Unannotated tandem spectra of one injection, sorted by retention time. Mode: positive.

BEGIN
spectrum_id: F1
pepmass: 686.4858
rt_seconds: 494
peak|Mass|relative abundance [%]
1|125.0940|25.1
2|171.1021|20.2
3|227.1272|72.9
4|228.1284|19.1
5|397.2202|23.6
6|413.2142|100.0
7|414.2148|37.0
8|415.2290|23.4
9|481.3486|37.9
10|483.3628|38.5
11|603.4434|73.2
12|604.4510|44.4
13|651.4434|68.9
14|652.4484|39.0
15|653.4554|46.7
16|669.4567|39.6
17|670.4589|39.0
18|686.4835|44.2
END

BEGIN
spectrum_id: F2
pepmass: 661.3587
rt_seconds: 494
peak|Mass|relative abundance [%]
1|177.1117|8.6
2|177.1576|6.0
3|309.2803|6.0
4|361.2690|6.1
5|439.3903|13.8
6|455.3771|6.7
7|457.3939|6.3
8|458.4241|7.3
9|467.3649|6.9
10|541.4055|15.6
11|542.4031|6.3
12|543.4243|7.3
13|581.3894|7.5
14|582.5002|6.3
15|650.9706|6.5
16|651.4653|10.6
17|659.4877|23.0
18|661.3547|100.0
END

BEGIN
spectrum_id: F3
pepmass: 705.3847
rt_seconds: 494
peak|Mass|relative abundance [%]
1|105.0322|10.4
2|142.9365|4.9
3|209.1174|5.0
4|239.0862|5.7
5|243.1203|6.4
6|283.1108|6.0
7|287.1387|6.4
8|343.1537|5.5
9|365.1350|66.4
10|366.1385|23.1
11|585.4363|30.7
12|586.4352|9.1
13|604.4454|7.1
14|658.5001|4.9
15|702.6151|6.8
16|703.4620|13.4
17|703.5205|8.3
18|705.3823|100.0
END

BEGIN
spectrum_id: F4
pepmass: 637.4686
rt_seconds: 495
peak|Mass|relative abundance [%]
1|102.0664|16.9
2|111.1185|10.3
3|199.1507|12.3
4|205.1033|10.3
5|209.1118|13.4
6|337.1058|16.1
7|338.1076|11.1
8|421.2564|11.1
9|495.3520|11.5
10|559.4153|57.5
11|560.4196|28.7
12|561.4260|10.7
13|634.2814|14.6
14|634.4106|14.6
15|634.5091|10.3
16|635.4495|37.2
17|635.5344|14.2
18|637.4628|100.0
END

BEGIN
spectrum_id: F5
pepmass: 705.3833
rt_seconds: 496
peak|Mass|relative abundance [%]
1|163.0710|13.9
2|199.0946|4.7
3|235.0977|5.1
4|239.0878|6.0
5|243.1138|6.0
6|283.1106|4.9
7|309.1261|6.0
8|365.1335|92.5
9|366.1376|20.0
10|375.3170|4.7
11|481.3414|4.7
12|483.3680|6.4
13|582.4000|5.8
14|585.4300|29.0
15|586.4438|12.4
16|702.6296|6.0
17|703.5043|6.6
18|705.3807|100.0
END

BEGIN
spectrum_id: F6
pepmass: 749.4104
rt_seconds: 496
peak|Mass|relative abundance [%]
1|115.1102|9.8
2|173.1508|24.4
3|231.1974|16.1
4|233.1794|10.6
5|269.7163|17.4
6|299.2386|9.8
7|305.1713|9.3
8|309.2800|15.8
9|320.1417|8.8
10|365.1364|17.4
11|538.4304|8.8
12|629.4563|48.2
13|630.4542|24.6
14|648.4777|9.8
15|649.4759|13.5
16|743.0574|14.2
17|747.4624|25.7
18|749.4072|100.0
END

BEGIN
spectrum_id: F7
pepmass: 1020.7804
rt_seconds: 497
peak|Mass|relative abundance [%]
1|109.0991|3.9
2|115.1126|9.7
3|129.0585|4.0
4|190.1476|4.0
5|230.9580|4.2
6|231.1949|6.0
7|240.1051|4.0
8|271.2547|3.9
9|366.2326|4.2
10|497.3806|3.9
11|525.3741|3.9
12|597.4440|4.0
13|757.0724|5.6
14|1003.7739|5.5
15|1004.7423|5.5
16|1017.6791|9.8
17|1018.4800|5.0
18|1020.7731|100.0
END

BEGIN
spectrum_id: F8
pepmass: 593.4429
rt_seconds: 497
peak|Mass|relative abundance [%]
1|117.0868|6.3
2|133.0861|11.2
3|166.0956|5.4
4|177.1089|5.6
5|265.2470|4.7
6|283.2224|5.0
7|377.2097|9.1
8|401.2240|6.7
9|411.3576|5.6
10|569.3070|6.3
11|584.9297|21.1
12|585.0778|4.8
13|585.4318|20.9
14|586.4229|7.1
15|587.9078|5.0
16|590.4108|7.3
17|591.4294|9.3
18|593.4413|100.0
END

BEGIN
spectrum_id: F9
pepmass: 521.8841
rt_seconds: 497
peak|Mass|relative abundance [%]
1|115.1080|42.7
2|173.1518|38.1
3|174.1564|19.6
4|175.1322|14.6
5|241.2012|11.0
6|243.1773|23.5
7|269.7181|13.9
8|272.6974|11.0
9|277.2171|15.3
10|291.2155|13.2
11|510.8903|100.0
12|511.3941|50.2
13|511.8950|21.4
14|513.3688|42.4
15|513.8707|30.6
16|519.4080|50.5
17|519.9005|19.6
18|521.8830|87.2
END

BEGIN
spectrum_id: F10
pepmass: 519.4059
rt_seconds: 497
peak|Mass|relative abundance [%]
1|115.1088|24.8
2|173.1526|26.3
3|177.0869|30.8
4|233.1746|11.7
5|243.1708|14.0
6|269.7137|12.7
7|272.1941|30.8
8|301.2089|20.6
9|327.7621|22.5
10|347.2752|12.1
11|510.8883|100.0
12|511.3922|57.5
13|512.3972|14.3
14|513.3711|35.2
15|513.8676|21.6
16|517.3431|11.4
17|517.3873|12.4
18|519.4077|56.2
END

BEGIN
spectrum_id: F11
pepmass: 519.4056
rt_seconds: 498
peak|Mass|relative abundance [%]
1|115.1114|13.8
2|117.0898|14.7
3|173.1521|35.7
4|174.1555|13.0
5|177.0896|18.2
6|231.1932|11.5
7|234.1770|11.2
8|243.1796|20.5
9|269.7147|12.4
10|270.2178|13.5
11|298.7358|12.7
12|299.2302|13.0
13|510.8915|100.0
14|511.3932|58.8
15|511.8908|21.6
16|513.3693|70.3
17|513.8729|27.1
18|519.4024|61.1
END

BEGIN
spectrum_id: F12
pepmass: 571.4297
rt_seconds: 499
peak|Mass|relative abundance [%]
1|133.0846|7.2
2|155.1136|7.9
3|157.0834|6.7
4|161.0981|6.9
5|167.1085|6.4
6|177.1086|10.5
7|311.1808|6.9
8|337.1031|8.8
9|423.3737|8.4
10|446.2719|6.4
11|535.3967|7.4
12|562.9127|27.4
13|563.4156|11.0
14|563.9194|12.9
15|564.4091|10.7
16|568.3691|6.4
17|569.2967|8.6
18|571.4309|100.0
END

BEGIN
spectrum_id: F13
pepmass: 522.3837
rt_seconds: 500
peak|Mass|relative abundance [%]
1|115.1097|13.8
2|173.1521|61.2
3|214.1509|22.0
4|243.1772|15.3
5|269.7134|17.2
6|301.2160|14.2
7|313.1975|14.9
8|330.2324|14.6
9|510.8904|32.1
10|511.3916|50.4
11|511.8902|19.0
12|513.3691|81.7
13|513.8668|23.1
14|514.3685|20.1
15|519.4012|29.9
16|519.9025|25.7
17|520.4056|12.7
18|522.3823|100.0
END

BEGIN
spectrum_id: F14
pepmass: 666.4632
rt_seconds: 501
peak|Mass|relative abundance [%]
1|95.0849|10.8
2|107.0846|10.1
3|125.0560|8.7
4|139.1171|10.8
5|161.0601|8.3
6|177.0863|8.3
7|181.1250|9.0
8|206.1282|11.5
9|207.0982|8.3
10|285.1949|9.0
11|332.2353|9.7
12|395.2486|8.7
13|599.4286|13.2
14|663.4830|24.3
15|663.9772|9.0
16|664.4822|29.9
17|664.5587|10.8
18|666.4629|100.0
END

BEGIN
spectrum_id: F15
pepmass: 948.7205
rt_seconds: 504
peak|Mass|relative abundance [%]
1|107.0858|5.7
2|129.0855|5.7
3|133.0845|5.2
4|145.0965|5.2
5|231.1241|5.9
6|307.1889|9.2
7|309.2762|7.1
8|311.2128|6.8
9|314.1029|5.7
10|635.3680|5.4
11|759.4426|5.4
12|764.5906|5.7
13|931.6830|5.9
14|945.5904|7.1
15|945.6840|6.8
16|945.7612|9.2
17|947.1561|6.1
18|948.7132|100.0
END

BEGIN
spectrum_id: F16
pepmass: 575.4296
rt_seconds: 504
peak|Mass|relative abundance [%]
1|109.0617|8.6
2|143.0656|7.2
3|143.0823|6.1
4|146.0920|7.0
5|159.1132|6.1
6|183.1132|6.7
7|199.0552|7.5
8|201.0687|6.4
9|233.1385|7.2
10|257.1436|6.1
11|261.1796|6.7
12|337.1051|7.0
13|365.1288|8.1
14|479.3934|6.4
15|537.4025|13.6
16|538.4140|8.6
17|573.4035|17.6
18|575.4268|100.0
END

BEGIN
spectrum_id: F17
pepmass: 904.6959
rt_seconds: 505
peak|Mass|relative abundance [%]
1|145.0677|6.2
2|163.1129|6.5
3|205.1219|6.5
4|213.1269|5.5
5|229.1456|6.2
6|260.2422|5.7
7|297.2284|5.5
8|351.2143|6.9
9|363.2177|5.5
10|415.2466|5.5
11|419.2183|6.5
12|441.2684|6.0
13|495.2321|5.7
14|554.4097|5.5
15|887.6585|17.9
16|901.8275|5.7
17|902.5993|8.4
18|904.6914|100.0
END

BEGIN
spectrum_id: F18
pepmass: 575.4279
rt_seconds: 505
peak|Mass|relative abundance [%]
1|107.0837|7.7
2|136.0437|8.4
3|205.1259|8.8
4|221.1184|8.1
5|227.1845|7.7
6|231.1422|8.1
7|233.1566|7.4
8|265.1400|7.4
9|279.1569|8.8
10|298.1751|8.1
11|337.1044|22.1
12|441.2877|7.7
13|496.4452|8.1
14|538.4277|12.3
15|565.9003|8.4
16|572.9265|7.7
17|573.4097|17.2
18|575.4244|100.0
END

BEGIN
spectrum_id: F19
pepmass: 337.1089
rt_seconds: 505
peak|Mass|relative abundance [%]
1|97.0577|22.6
2|100.0756|26.9
3|105.0260|26.9
4|123.1138|24.7
5|125.1336|24.7
6|143.1274|22.6
7|144.9815|26.9
8|149.1331|25.8
9|170.1537|25.8
10|174.9891|26.9
11|177.1631|25.8
12|213.2024|23.7
13|231.1362|22.6
14|254.2442|23.7
15|255.2502|22.6
16|303.3029|48.4
17|321.3134|100.0
18|322.3192|24.7
END

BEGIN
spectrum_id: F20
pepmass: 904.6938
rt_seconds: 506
peak|Mass|relative abundance [%]
1|165.1276|5.0
2|227.1696|5.2
3|232.0257|5.4
4|256.1340|5.4
5|352.1968|5.4
6|355.2803|5.4
7|419.1980|5.2
8|477.3497|5.9
9|610.4596|5.9
10|820.5419|7.5
11|849.5656|5.2
12|867.5837|6.1
13|887.6600|10.9
14|901.5665|5.9
15|902.6109|6.3
16|902.6795|7.2
17|902.7449|7.2
18|904.6927|100.0
END

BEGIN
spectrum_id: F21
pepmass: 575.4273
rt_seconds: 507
peak|Mass|relative abundance [%]
1|123.1028|7.8
2|125.0588|8.8
3|129.0539|8.1
4|152.1148|8.5
5|181.0486|11.0
6|183.2154|8.5
7|193.1557|8.1
8|233.0656|8.1
9|239.0894|8.8
10|243.2110|7.8
11|245.2231|10.2
12|277.2225|9.2
13|339.1637|8.1
14|397.2370|9.2
15|540.4826|8.5
16|572.4017|9.2
17|573.4066|14.8
18|575.4241|100.0
END

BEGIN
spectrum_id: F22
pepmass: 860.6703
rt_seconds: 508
peak|Mass|relative abundance [%]
1|107.0836|8.4
2|153.0971|9.5
3|177.1284|8.8
4|231.1028|10.6
5|249.1502|9.2
6|267.1541|9.9
7|326.2074|10.3
8|398.2384|9.2
9|459.2501|9.5
10|492.3603|8.8
11|517.3873|12.8
12|587.3494|9.2
13|763.5240|11.0
14|843.6398|9.9
15|858.1500|13.2
16|858.5891|9.2
17|858.6668|11.4
18|860.6610|100.0
END

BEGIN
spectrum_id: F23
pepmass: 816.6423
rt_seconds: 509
peak|Mass|relative abundance [%]
1|129.0493|4.6
2|131.0854|4.6
3|177.1099|4.6
4|199.1449|4.6
5|214.1177|4.4
6|227.1245|6.8
7|273.1719|4.9
8|325.1991|6.0
9|337.0980|5.9
10|402.2158|5.1
11|477.3531|12.6
12|492.3955|5.1
13|646.4354|5.3
14|799.6219|18.7
15|800.6191|8.6
16|813.5858|6.0
17|814.5096|4.9
18|816.6384|100.0
END

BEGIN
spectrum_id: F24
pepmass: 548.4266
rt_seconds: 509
peak|Mass|relative abundance [%]
1|115.1104|10.7
2|117.0910|13.2
3|155.1046|7.5
4|173.1506|33.6
5|231.1905|11.7
6|269.7165|9.9
7|272.6986|10.4
8|277.2106|11.2
9|282.2837|9.5
10|295.2235|14.2
11|296.2310|8.2
12|298.7425|11.7
13|539.9085|62.7
14|540.4138|79.8
15|540.9105|23.4
16|542.3917|26.4
17|542.8876|17.4
18|548.4235|100.0
END

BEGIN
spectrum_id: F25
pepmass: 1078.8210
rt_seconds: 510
peak|Mass|relative abundance [%]
1|118.0924|2.3
2|165.1252|2.7
3|173.1524|3.6
4|174.1601|2.5
5|177.0879|4.4
6|205.1204|2.3
7|231.1893|4.0
8|232.1886|2.3
9|289.2330|2.5
10|337.3393|3.6
11|347.2774|2.5
12|348.3014|2.2
13|405.1322|2.2
14|503.3683|3.1
15|1062.7881|2.4
16|1075.6652|2.4
17|1075.7336|2.4
18|1078.8177|100.0
END

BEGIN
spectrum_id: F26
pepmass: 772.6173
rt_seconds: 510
peak|Mass|relative abundance [%]
1|111.1143|3.1
2|151.1112|3.5
3|171.0976|3.6
4|195.1727|3.5
5|196.9794|3.9
6|200.1451|3.6
7|227.1277|3.2
8|329.1949|3.2
9|347.2428|4.6
10|365.1321|5.9
11|407.2037|3.2
12|431.3131|4.6
13|610.5009|4.5
14|755.5945|12.3
15|756.5911|4.7
16|769.5220|4.2
17|770.5436|3.5
18|772.6132|100.0
END

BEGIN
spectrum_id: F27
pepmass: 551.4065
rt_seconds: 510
peak|Mass|relative abundance [%]
1|115.1099|27.3
2|117.0895|24.9
3|173.1520|57.8
4|231.1945|23.3
5|269.7198|20.4
6|277.2120|24.0
7|295.2265|41.4
8|539.9094|60.5
9|540.4121|36.2
10|540.9134|36.0
11|541.4187|17.4
12|542.3895|32.9
13|542.8885|28.5
14|543.3909|16.9
15|548.4222|60.7
16|548.9284|99.5
17|549.4225|30.3
18|551.4025|100.0
END

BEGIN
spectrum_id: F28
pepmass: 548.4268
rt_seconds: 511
peak|Mass|relative abundance [%]
1|115.1099|9.6
2|117.0890|9.6
3|173.1507|19.4
4|174.1573|5.9
5|231.1950|10.9
6|243.1738|5.4
7|269.7204|8.6
8|270.2177|5.1
9|272.1971|7.0
10|295.2267|19.0
11|301.2109|6.2
12|539.9096|65.5
13|540.4116|47.2
14|540.9155|15.6
15|541.4160|6.0
16|542.3914|14.8
17|542.8922|16.1
18|548.4255|100.0
END

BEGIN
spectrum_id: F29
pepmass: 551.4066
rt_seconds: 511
peak|Mass|relative abundance [%]
1|115.1118|17.6
2|173.1526|23.4
3|214.1561|15.9
4|231.1914|14.2
5|269.7140|13.2
6|277.2153|15.3
7|295.2239|33.7
8|539.9120|41.0
9|540.4118|60.7
10|540.9147|13.4
11|541.4157|13.7
12|542.3906|55.6
13|542.8918|38.0
14|543.3920|14.1
15|548.4266|38.5
16|548.9271|54.9
17|549.4259|32.2
18|551.4061|100.0
END

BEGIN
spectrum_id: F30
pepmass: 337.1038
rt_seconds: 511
peak|Mass|relative abundance [%]
1|114.0889|2.7
2|121.0993|2.7
3|128.1093|2.8
4|130.9991|2.7
5|151.0916|3.2
6|251.2039|2.7
7|303.3057|4.3
8|335.1775|2.0
9|335.2705|3.6
10|335.3267|2.8
11|337.1029|100.0
END

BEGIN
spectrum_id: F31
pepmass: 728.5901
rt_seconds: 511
peak|Mass|relative abundance [%]
1|133.0867|4.4
2|145.1023|3.3
3|221.1323|3.3
4|227.1273|6.2
5|265.1674|5.5
6|309.2869|3.6
7|337.1034|6.4
8|341.3339|4.6
9|445.2459|3.9
10|453.2435|5.2
11|454.2622|6.7
12|484.3662|3.4
13|521.3835|5.5
14|711.5634|10.9
15|712.5663|7.9
16|725.5926|3.5
17|726.5822|3.4
18|728.5877|100.0
END

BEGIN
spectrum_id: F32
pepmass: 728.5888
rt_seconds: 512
peak|Mass|relative abundance [%]
1|95.0837|5.4
2|107.0824|4.0
3|133.0861|5.1
4|177.1101|6.9
5|227.1266|8.4
6|453.2466|16.3
7|483.3715|9.2
8|521.3812|4.5
9|570.4694|5.2
10|691.4723|4.5
11|709.4935|4.3
12|711.5602|20.4
13|712.5585|5.1
14|713.5627|5.5
15|725.5951|7.1
16|726.5192|9.1
17|726.5865|4.1
18|728.5859|100.0
END

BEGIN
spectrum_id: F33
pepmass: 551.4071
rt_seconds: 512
peak|Mass|relative abundance [%]
1|115.1111|24.1
2|117.0897|17.7
3|173.1517|37.5
4|175.1322|9.4
5|214.1556|11.7
6|231.1897|11.2
7|269.7146|10.2
8|298.7346|10.7
9|539.9118|64.0
10|540.4124|34.5
11|540.9130|19.0
12|542.3904|38.8
13|542.8878|23.4
14|543.3889|10.1
15|548.4251|41.6
16|548.9257|53.8
17|549.4225|19.0
18|551.4033|100.0
END

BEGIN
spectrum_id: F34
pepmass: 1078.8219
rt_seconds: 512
peak|Mass|relative abundance [%]
1|109.0970|1.8
2|115.1108|5.2
3|153.0923|2.3
4|173.1524|8.1
5|175.1075|1.9
6|182.1058|2.2
7|231.1918|3.7
8|281.2603|2.5
9|289.2351|2.8
10|329.0470|2.1
11|339.1382|2.0
12|406.3296|2.2
13|639.4791|1.9
14|800.3930|1.9
15|1059.0385|2.4
16|1061.7788|2.1
17|1062.8033|2.0
18|1078.8165|100.0
END

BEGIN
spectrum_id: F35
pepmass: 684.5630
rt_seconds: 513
peak|Mass|relative abundance [%]
1|121.0992|3.5
2|133.0840|7.3
3|169.1941|4.0
4|177.1076|5.9
5|253.2870|3.0
6|269.1718|3.9
7|341.3359|4.3
8|385.3622|5.3
9|386.3759|3.2
10|399.1937|3.0
11|415.2504|4.2
12|667.5305|23.0
13|668.5377|10.7
14|681.5611|6.2
15|681.6293|3.0
16|682.4845|3.7
17|682.5651|4.3
18|684.5595|100.0
END

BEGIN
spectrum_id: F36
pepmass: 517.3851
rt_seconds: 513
peak|Mass|relative abundance [%]
1|95.0498|7.8
2|105.0325|16.3
3|111.0451|5.7
4|123.0447|5.7
5|133.1031|5.5
6|137.0962|4.9
7|177.0900|22.0
8|181.1304|5.3
9|233.1156|8.2
10|261.1491|11.0
11|262.1275|5.5
12|262.1508|6.8
13|297.8286|4.9
14|328.2360|5.9
15|377.1868|5.1
16|515.3373|6.6
17|515.3709|11.0
18|517.3853|100.0
END

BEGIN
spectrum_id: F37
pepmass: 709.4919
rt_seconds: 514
peak|Mass|relative abundance [%]
1|93.0699|5.9
2|171.1132|5.1
3|266.1414|7.8
4|316.1883|5.1
5|359.2162|5.1
6|365.1348|100.0
7|365.1968|6.4
8|366.1375|24.8
9|393.2750|5.1
10|453.2360|8.5
11|473.3531|5.3
12|483.3628|7.2
13|493.3448|5.5
14|510.3624|5.7
15|706.4889|7.8
16|706.5462|6.4
17|707.4721|18.2
18|707.6039|8.1
END

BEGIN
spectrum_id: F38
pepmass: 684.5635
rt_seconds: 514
peak|Mass|relative abundance [%]
1|189.1617|13.9
2|213.1089|32.8
3|227.1254|21.2
4|245.1390|16.4
5|287.1422|12.4
6|383.2045|15.7
7|385.3646|12.8
8|401.2189|24.5
9|411.2414|13.5
10|415.2498|12.4
11|497.3809|13.9
12|511.3942|19.7
13|650.4678|13.5
14|667.4819|12.8
15|667.5327|39.1
16|668.4688|13.9
17|681.5624|24.5
18|684.5577|100.0
END

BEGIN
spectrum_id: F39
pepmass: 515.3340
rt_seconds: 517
peak|Mass|relative abundance [%]
1|105.0343|23.9
2|135.0807|13.2
3|135.1131|18.8
4|145.0981|18.8
5|177.0895|56.3
6|181.1185|16.2
7|199.1001|12.7
8|221.1555|18.8
9|223.1392|12.7
10|223.1709|14.2
11|227.1981|19.8
12|239.1612|34.5
13|313.2784|13.2
14|377.1946|19.8
15|477.3069|25.4
16|479.4063|14.7
17|513.4120|33.5
18|515.3326|100.0
END

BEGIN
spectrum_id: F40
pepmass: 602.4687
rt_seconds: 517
peak|Mass|relative abundance [%]
1|97.0636|16.5
2|107.0837|15.8
3|123.0454|18.0
4|136.1248|15.8
5|145.0983|18.0
6|173.1346|17.3
7|203.1801|15.8
8|237.2270|16.5
9|261.1127|24.5
10|309.2852|16.5
11|326.2363|25.9
12|365.1347|50.4
13|396.3721|23.7
14|455.8311|18.7
15|585.4527|18.0
16|599.3674|16.5
17|599.5058|20.9
18|602.4654|100.0
END

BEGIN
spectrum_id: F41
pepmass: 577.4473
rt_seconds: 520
peak|Mass|relative abundance [%]
1|117.0907|7.6
2|173.1527|8.9
3|227.2002|11.2
4|269.7157|10.1
5|311.2163|5.8
6|337.1061|10.1
7|347.2791|7.4
8|357.2906|8.1
9|365.1320|5.8
10|563.3599|9.0
11|568.9342|48.3
12|569.4328|34.4
13|569.9353|21.9
14|570.4394|5.8
15|571.4095|10.7
16|571.9231|10.9
17|575.4268|13.6
18|577.4475|100.0
END

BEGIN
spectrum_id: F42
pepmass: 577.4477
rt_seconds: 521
peak|Mass|relative abundance [%]
1|115.1096|11.3
2|117.0926|7.5
3|141.1114|5.4
4|173.1510|19.5
5|174.1555|5.7
6|231.1949|10.1
7|243.1759|7.2
8|269.7171|13.3
9|272.1982|7.0
10|298.7365|5.0
11|568.9298|52.9
12|569.4344|34.1
13|569.9379|12.1
14|571.4082|16.7
15|571.9115|7.1
16|572.4121|6.0
17|575.4127|9.2
18|577.4467|100.0
END

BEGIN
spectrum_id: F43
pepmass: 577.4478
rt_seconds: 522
peak|Mass|relative abundance [%]
1|115.1102|9.6
2|117.0894|4.4
3|173.1517|17.1
4|175.1315|4.2
5|231.1948|10.2
6|233.1710|6.2
7|269.7187|4.8
8|272.1933|4.4
9|289.2397|7.0
10|327.7616|5.8
11|385.7991|4.0
12|568.9323|51.0
13|569.4337|31.3
14|569.9393|12.5
15|570.4387|6.2
16|571.4084|15.5
17|571.9161|11.5
18|577.4464|100.0
END

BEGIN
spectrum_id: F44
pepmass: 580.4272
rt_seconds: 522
peak|Mass|relative abundance [%]
1|115.1113|20.3
2|117.0896|7.6
3|173.1523|29.3
4|174.1554|12.7
5|214.1530|9.7
6|231.1935|16.2
7|233.1746|10.3
8|269.7183|12.4
9|272.1959|10.4
10|568.9319|33.2
11|569.4348|23.9
12|569.9354|17.8
13|571.4130|13.3
14|571.9110|15.5
15|577.4461|61.7
16|577.9476|77.2
17|578.4476|29.1
18|580.4254|100.0
END

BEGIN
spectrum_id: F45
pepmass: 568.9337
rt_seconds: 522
peak|Mass|relative abundance [%]
1|115.1109|35.7
2|117.0895|19.5
3|173.1514|63.9
4|175.1326|16.2
5|214.1539|19.9
6|231.1945|20.7
7|233.1739|33.4
8|234.1739|15.0
9|241.1969|18.8
10|243.1803|26.7
11|269.7137|22.9
12|270.2145|20.3
13|289.2426|28.6
14|298.7368|57.5
15|311.2176|14.7
16|330.2383|15.8
17|385.7946|16.5
18|568.9337|100.0
END

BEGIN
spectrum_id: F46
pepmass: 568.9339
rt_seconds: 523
peak|Mass|relative abundance [%]
1|115.1109|35.8
2|117.0887|32.5
3|123.1205|21.1
4|173.1527|64.2
5|175.1322|22.4
6|214.1532|20.3
7|231.1971|52.4
8|233.1736|39.8
9|236.2346|15.9
10|269.7204|29.3
11|270.2209|17.1
12|272.1935|24.0
13|289.2344|17.5
14|291.2149|32.9
15|298.7443|15.4
16|327.7638|41.5
17|405.3232|21.1
18|568.9309|100.0
END

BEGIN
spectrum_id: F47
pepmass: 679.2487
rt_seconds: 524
peak|Mass|relative abundance [%]
1|105.0335|8.6
2|177.0906|19.6
3|191.1797|8.6
4|239.1646|7.3
5|267.1529|12.0
6|283.2594|33.3
7|284.2671|8.6
8|337.1024|65.3
9|338.1068|12.0
10|339.3219|18.6
11|340.3283|12.5
12|365.1336|100.0
13|366.1398|53.8
14|377.1973|7.3
15|663.4684|12.2
16|676.4780|12.2
17|676.6036|23.2
18|677.5998|21.3
END

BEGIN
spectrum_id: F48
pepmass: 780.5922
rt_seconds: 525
peak|Mass|relative abundance [%]
1|151.1086|17.2
2|173.1498|26.2
3|256.2390|16.5
4|283.2654|27.3
5|284.2657|10.9
6|289.2326|12.7
7|305.1572|10.5
8|337.1019|11.6
9|365.1310|28.5
10|455.3728|12.4
11|656.9519|11.2
12|777.4911|14.2
13|777.5502|16.5
14|777.6149|14.6
15|778.5417|19.5
16|778.6281|11.2
17|778.6597|21.0
18|780.5924|100.0
END

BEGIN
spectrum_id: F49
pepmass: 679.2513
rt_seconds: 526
peak|Mass|relative abundance [%]
1|177.0923|12.8
2|235.1249|6.2
3|277.1409|6.0
4|283.2598|55.4
5|284.2652|12.1
6|337.1017|74.4
7|338.1059|24.5
8|339.3195|11.9
9|339.3651|6.2
10|365.1336|100.0
11|366.1373|26.7
12|375.2113|6.2
13|407.2998|6.2
14|413.3649|7.9
15|675.5098|7.3
16|676.6064|10.8
17|677.4600|9.7
18|677.6086|10.4
END

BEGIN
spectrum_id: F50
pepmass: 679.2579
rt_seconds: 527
peak|Mass|relative abundance [%]
1|161.0929|7.1
2|233.1708|7.7
3|261.1088|6.0
4|283.2617|23.6
5|284.2650|5.8
6|323.2875|6.9
7|337.1021|55.5
8|338.1097|14.6
9|365.1339|100.0
10|366.1370|29.6
11|367.1399|8.1
12|425.3055|5.6
13|675.4619|7.3
14|676.4900|7.1
15|676.6088|19.5
16|677.4529|19.1
17|677.5194|7.9
18|677.6064|7.1
END

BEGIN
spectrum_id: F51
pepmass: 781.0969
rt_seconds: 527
peak|Mass|relative abundance [%]
1|115.1092|23.4
2|118.0945|15.4
3|173.1529|40.5
4|233.1733|14.1
5|255.2276|13.7
6|283.2628|15.9
7|289.2144|17.6
8|337.1042|24.2
9|365.1302|33.9
10|622.4594|13.2
11|772.0739|20.7
12|772.5823|15.4
13|773.0873|14.1
14|777.5641|30.0
15|778.5806|14.5
16|778.6727|31.3
17|779.5723|33.9
18|781.0910|100.0
END

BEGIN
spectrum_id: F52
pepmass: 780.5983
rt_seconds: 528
peak|Mass|relative abundance [%]
1|117.0892|8.4
2|186.1225|7.4
3|233.1712|8.4
4|283.2608|15.3
5|328.2935|7.4
6|337.1042|7.6
7|365.1332|43.2
8|366.1366|10.0
9|369.2530|11.7
10|487.3357|6.9
11|489.3272|7.6
12|772.0583|15.0
13|776.5938|8.1
14|777.5125|9.1
15|777.5768|17.9
16|778.5329|16.2
17|778.6644|10.3
18|780.5914|100.0
END

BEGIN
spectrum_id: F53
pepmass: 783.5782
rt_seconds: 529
peak|Mass|relative abundance [%]
1|115.1082|9.5
2|173.1519|22.8
3|231.1872|11.1
4|232.2061|8.6
5|307.2491|9.5
6|365.1361|20.5
7|373.2367|9.0
8|441.3045|7.7
9|471.3066|7.9
10|611.4425|8.1
11|750.5846|9.3
12|769.5882|7.9
13|772.5970|7.7
14|780.0956|9.7
15|780.5918|81.2
16|781.0926|100.0
17|781.5967|66.4
18|783.5735|67.0
END

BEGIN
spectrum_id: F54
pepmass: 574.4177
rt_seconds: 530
peak|Mass|relative abundance [%]
1|117.0919|13.7
2|195.1392|18.0
3|213.1298|13.2
4|227.1269|21.5
5|227.1952|19.5
6|245.1339|22.4
7|261.1075|15.6
8|265.2546|13.7
9|269.7243|13.2
10|317.1666|43.4
11|327.7534|13.2
12|337.1077|16.6
13|369.3309|24.4
14|537.4053|17.6
15|539.4340|42.4
16|559.4769|17.1
17|571.4481|16.1
18|574.4128|100.0
END

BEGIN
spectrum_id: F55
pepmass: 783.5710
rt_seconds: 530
peak|Mass|relative abundance [%]
1|115.1097|14.4
2|173.1516|27.4
3|175.1308|7.7
4|176.1349|8.3
5|231.1963|8.7
6|260.2352|21.5
7|337.0988|10.3
8|365.1342|38.3
9|366.1411|12.2
10|588.5364|11.6
11|750.5785|9.1
12|768.5927|16.0
13|769.5965|9.5
14|772.5963|10.5
15|780.5934|100.0
16|781.0936|71.0
17|781.5911|68.8
18|783.5715|79.5
END

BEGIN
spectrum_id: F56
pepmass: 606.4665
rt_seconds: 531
peak|Mass|relative abundance [%]
1|117.0882|17.3
2|173.1530|12.7
3|231.1905|9.1
4|255.2261|8.4
5|267.1494|7.6
6|309.1675|8.0
7|365.1328|15.6
8|421.3824|6.9
9|592.4875|7.3
10|597.9561|16.2
11|598.4598|13.8
12|598.9590|14.7
13|600.4174|8.6
14|600.9355|6.7
15|601.4289|8.4
16|603.4099|10.4
17|603.4440|7.8
18|606.4666|100.0
END

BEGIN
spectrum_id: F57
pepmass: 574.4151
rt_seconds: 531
peak|Mass|relative abundance [%]
1|95.0934|14.1
2|121.0970|14.1
3|125.1015|15.1
4|131.0899|15.7
5|137.1288|13.5
6|179.1026|13.5
7|195.1375|22.7
8|227.1674|13.5
9|227.1960|18.4
10|279.2017|13.0
11|289.1537|14.1
12|317.1700|50.8
13|318.1714|27.6
14|337.0998|34.6
15|411.3584|18.9
16|537.3981|13.5
17|539.4271|22.7
18|574.4133|100.0
END

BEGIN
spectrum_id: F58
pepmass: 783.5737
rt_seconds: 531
peak|Mass|relative abundance [%]
1|115.1122|12.6
2|117.0877|8.4
3|173.1517|18.6
4|231.1932|10.2
5|232.1962|8.9
6|255.2317|11.3
7|260.2365|12.0
8|261.2166|10.9
9|365.1310|37.3
10|366.1322|15.3
11|465.3289|8.9
12|588.5354|9.8
13|768.5887|8.9
14|769.6032|13.1
15|780.5929|94.9
16|781.0959|100.0
17|781.5958|42.6
18|783.5720|96.4
END

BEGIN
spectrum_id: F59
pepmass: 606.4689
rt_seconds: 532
peak|Mass|relative abundance [%]
1|115.1109|6.5
2|117.0895|6.3
3|173.1512|21.9
4|175.1300|5.9
5|211.1464|5.8
6|231.1930|7.8
7|233.1753|10.3
8|255.1582|5.4
9|267.1576|5.2
10|289.1454|5.2
11|423.3552|8.4
12|597.9514|37.6
13|598.4571|24.7
14|598.9497|10.3
15|599.4594|10.6
16|603.4203|8.5
17|604.4622|5.5
18|606.4637|100.0
END

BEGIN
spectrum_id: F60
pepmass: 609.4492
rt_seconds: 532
peak|Mass|relative abundance [%]
1|115.1102|13.3
2|117.0899|8.2
3|149.0982|5.5
4|173.1526|13.1
5|291.2102|7.0
6|295.2314|6.0
7|405.3492|6.8
8|423.3608|100.0
9|424.3628|19.9
10|577.4795|5.5
11|597.9528|15.3
12|598.4561|18.0
13|600.4315|7.0
14|600.9307|7.4
15|606.4675|55.7
16|606.9683|49.2
17|607.4668|26.9
18|609.4451|49.7
END

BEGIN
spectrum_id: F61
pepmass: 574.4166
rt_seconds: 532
peak|Mass|relative abundance [%]
1|107.0879|17.3
2|111.0451|17.3
3|167.1753|18.0
4|195.1310|21.3
5|227.1976|18.0
6|277.2162|62.0
7|293.2079|18.0
8|295.2266|16.7
9|297.2128|16.7
10|317.1680|82.7
11|318.1819|20.7
12|319.1765|19.3
13|527.9885|27.3
14|554.5130|20.0
15|559.4656|17.3
16|571.3859|22.7
17|571.4247|19.3
18|574.4132|100.0
END

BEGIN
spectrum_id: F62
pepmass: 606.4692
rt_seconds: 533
peak|Mass|relative abundance [%]
1|115.1104|3.5
2|117.0898|5.8
3|173.1531|10.1
4|214.1534|2.5
5|231.1929|3.6
6|269.7180|2.7
7|298.7373|2.5
8|365.1358|3.2
9|423.3642|6.0
10|597.9544|18.8
11|598.4561|20.1
12|598.9573|9.8
13|599.4577|3.6
14|600.4349|5.8
15|600.9318|4.9
16|601.4372|4.2
17|603.4239|3.2
18|606.4679|100.0
END

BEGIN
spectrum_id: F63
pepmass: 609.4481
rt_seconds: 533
peak|Mass|relative abundance [%]
1|115.1108|9.1
2|117.0909|7.9
3|173.1520|10.8
4|231.1948|6.7
5|269.7145|6.7
6|328.2635|6.3
7|405.3492|6.4
8|423.3611|100.0
9|424.3621|23.4
10|597.9527|26.7
11|598.4580|28.8
12|598.9580|15.6
13|600.4317|13.5
14|601.4343|8.1
15|606.4686|84.5
16|606.9680|68.0
17|607.4724|35.6
18|609.4467|100.0
END

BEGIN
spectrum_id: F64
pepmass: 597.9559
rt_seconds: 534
peak|Mass|relative abundance [%]
1|115.1083|22.0
2|117.0887|17.8
3|173.1522|59.9
4|175.1320|17.5
5|195.1027|17.5
6|214.1506|15.0
7|231.1910|29.0
8|233.1720|18.8
9|239.1658|23.3
10|269.7158|24.2
11|295.1846|30.6
12|297.1684|15.3
13|298.7383|36.9
14|299.2454|15.6
15|315.1569|15.3
16|317.1712|58.0
17|318.1735|17.5
18|597.9551|100.0
END

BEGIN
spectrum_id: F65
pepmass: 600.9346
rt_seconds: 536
peak|Mass|relative abundance [%]
1|115.1106|33.1
2|117.0897|25.4
3|173.1520|63.0
4|231.1920|27.3
5|261.1409|19.3
6|269.7203|21.5
7|298.7391|27.7
8|301.2219|19.0
9|317.1689|100.0
10|318.1705|19.0
11|319.1792|18.0
12|345.1978|19.3
13|365.1325|20.9
14|597.9488|54.0
15|598.4523|77.8
16|598.9584|75.6
17|599.4246|57.2
18|600.9302|29.9
END

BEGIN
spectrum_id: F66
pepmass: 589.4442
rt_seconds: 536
peak|Mass|relative abundance [%]
1|97.0636|48.2
2|115.1095|61.5
3|116.0788|39.8
4|173.1157|75.9
5|173.1525|67.5
6|231.1957|92.8
7|277.2191|49.4
8|283.2633|65.1
9|291.2157|60.3
10|293.1637|41.0
11|295.1872|41.0
12|295.2262|100.0
13|296.2286|39.8
14|335.2106|43.4
15|337.1129|41.0
16|551.4648|48.2
17|552.4581|45.8
18|587.4163|86.7
END

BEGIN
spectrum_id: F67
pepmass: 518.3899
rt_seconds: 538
peak|Mass|relative abundance [%]
1|105.0340|16.1
2|123.0389|8.8
3|142.0806|8.0
4|175.1076|10.4
5|177.0899|41.4
6|178.0932|22.9
7|195.1422|9.6
8|215.1317|9.2
9|223.0979|9.6
10|231.0971|9.2
11|233.1127|91.6
12|234.1171|12.1
13|353.1007|10.0
14|377.1930|13.7
15|505.4521|9.2
16|515.3687|12.5
17|516.2681|9.2
18|518.3885|100.0
END

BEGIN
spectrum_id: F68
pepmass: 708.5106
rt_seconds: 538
peak|Mass|relative abundance [%]
1|107.0817|6.0
2|327.0751|7.2
3|357.1988|5.6
4|365.1345|100.0
5|366.1367|21.0
6|367.1347|9.5
7|383.1373|23.1
8|384.1423|9.5
9|439.2025|11.8
10|453.3602|4.5
11|495.2663|22.0
12|551.3171|4.3
13|607.3829|6.8
14|663.4521|17.7
15|664.4603|10.3
16|705.4622|6.0
17|706.5272|5.0
18|708.5083|37.6
END

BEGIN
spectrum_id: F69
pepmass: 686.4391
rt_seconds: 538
peak|Mass|relative abundance [%]
1|91.0497|11.5
2|141.1177|11.9
3|187.1494|11.9
4|277.2173|11.9
5|290.7180|13.3
6|293.1998|12.8
7|302.1988|11.5
8|311.2902|15.5
9|386.1401|15.0
10|417.2590|12.4
11|427.3216|11.5
12|441.2068|12.8
13|481.3765|17.7
14|496.2741|12.4
15|633.5110|18.1
16|683.4667|15.9
17|684.4530|16.8
18|686.4384|100.0
END

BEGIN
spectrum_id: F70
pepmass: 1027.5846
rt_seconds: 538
peak|Mass|relative abundance [%]
1|365.1353|100.0
2|366.1380|24.0
3|367.1429|7.3
4|685.4333|17.4
5|686.4351|6.2
6|1027.5853|4.9
END

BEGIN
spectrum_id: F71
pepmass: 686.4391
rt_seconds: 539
peak|Mass|relative abundance [%]
1|123.1117|9.1
2|143.1109|9.5
3|151.0992|9.1
4|163.1487|9.8
5|185.1455|9.8
6|191.1084|14.0
7|227.1231|10.5
8|227.1638|9.5
9|257.1215|9.1
10|294.1996|9.8
11|295.2235|11.6
12|384.1447|10.2
13|411.3608|10.5
14|666.4600|14.0
15|683.4840|13.0
16|683.5613|10.5
17|684.4898|16.1
18|686.4374|100.0
END

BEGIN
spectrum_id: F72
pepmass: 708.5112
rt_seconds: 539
peak|Mass|relative abundance [%]
1|193.1172|6.2
2|269.2436|5.9
3|327.0779|14.5
4|328.0742|5.1
5|365.1334|100.0
6|366.1378|22.8
7|367.1440|7.8
8|383.1393|18.2
9|384.1367|5.1
10|385.1511|5.9
11|439.2014|36.7
12|440.2063|15.5
13|495.2610|11.7
14|496.2662|13.6
15|663.4542|24.9
16|664.4622|14.7
17|705.5623|5.1
18|708.5107|29.4
END

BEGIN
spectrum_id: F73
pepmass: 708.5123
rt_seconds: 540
peak|Mass|relative abundance [%]
1|233.1750|6.5
2|327.0772|12.4
3|328.0788|6.0
4|365.1341|100.0
5|366.1369|30.4
6|367.1359|8.2
7|377.2350|5.7
8|383.1396|23.6
9|384.1446|8.5
10|439.2001|34.9
11|440.2061|9.4
12|495.2643|9.7
13|496.2701|10.1
14|663.4506|27.8
15|664.4534|20.6
16|665.4523|6.8
17|705.5614|5.8
18|708.5095|37.2
END

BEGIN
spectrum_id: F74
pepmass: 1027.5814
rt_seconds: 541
peak|Mass|relative abundance [%]
1|107.0838|4.3
2|253.1583|4.5
3|365.1342|100.0
4|365.2069|4.3
5|366.1361|33.9
6|367.1442|7.8
7|381.2603|4.5
8|439.1920|4.3
9|495.2686|5.8
10|539.3328|4.8
11|663.4550|4.1
12|664.4478|8.8
13|685.4370|9.1
14|686.4377|11.0
15|704.4383|4.5
16|1027.5789|18.6
END

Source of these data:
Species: Homo sapiens
MS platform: maXis
Sample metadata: material: skin swab
Dataset: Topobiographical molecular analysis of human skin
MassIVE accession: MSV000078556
